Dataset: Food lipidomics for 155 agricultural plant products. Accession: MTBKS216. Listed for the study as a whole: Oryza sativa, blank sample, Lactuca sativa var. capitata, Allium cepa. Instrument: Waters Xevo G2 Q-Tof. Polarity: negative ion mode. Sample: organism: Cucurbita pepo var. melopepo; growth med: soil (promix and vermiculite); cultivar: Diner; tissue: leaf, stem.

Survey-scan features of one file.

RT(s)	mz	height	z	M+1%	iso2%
4	178.8401	1.4e3	-	-	-
12	210.9523	8.8e2	-	-	-
13	219.8457	9.4e2	-	-	-
13	176.8431	1.3e3	-	-	-
14	146.9664	1.2e3	-	-	-
14	162.9395	9.0e2	-	-	-
15	593.1547	5.7e3	1	33	9
15	461.1681	1.7e3	-	-	-
15	341.1085	2.1e3	1	20	-
15	448.0992	1.2e3	-	-	-
16	373.1412	1.2e3	-	-	-
16	447.1517	3.5e3	-	-	-
16	709.2409	1.4e3	1	39	-
16	431.1958	8.8e2	1	30	-
17	112.9874	3.9e3	1	9	-
17	347.0288	1.3e3	-	-	-
17	129.0194	1.2e3	-	-	-
17	725.2355	1.1e3	-	-	-
17	111.0088	9.8e2	-	-	-
18	173.0093	1.5e4	1	8	-
18	142.9984	8.4e3	1	5	-
18	133.0504	2.1e3	-	-	-
18	175.0218	1.2e3	-	-	-
19	447.0964	4.1e3	-	-	-
19	609.1501	2.3e3	1	44	-
19	147.0656	1.0e3	-	-	-
19	219.0511	9.9e2	-	-	-
20	463.0912	2.3e3	-	-	-
20	199.0978	1.2e3	-	-	-
20	607.1677	1.1e3	-	-	-
21	464.0916	1.3e3	-	-	-
21	155.1064	9.7e2	-	-	-
22	176.8420	1.2e3	-	-	-
23	327.2171	1.0e3	-	-	-
24	182.9228	9.7e2	-	-	-
24	206.9732	9.5e2	-	-	-
24	102.9482	1.6e3	-	-	-
24	182.9196	1.4e3	-	-	-
24	146.9394	1.1e3	-	-	-
25	180.9236	1.5e3	-	-	-
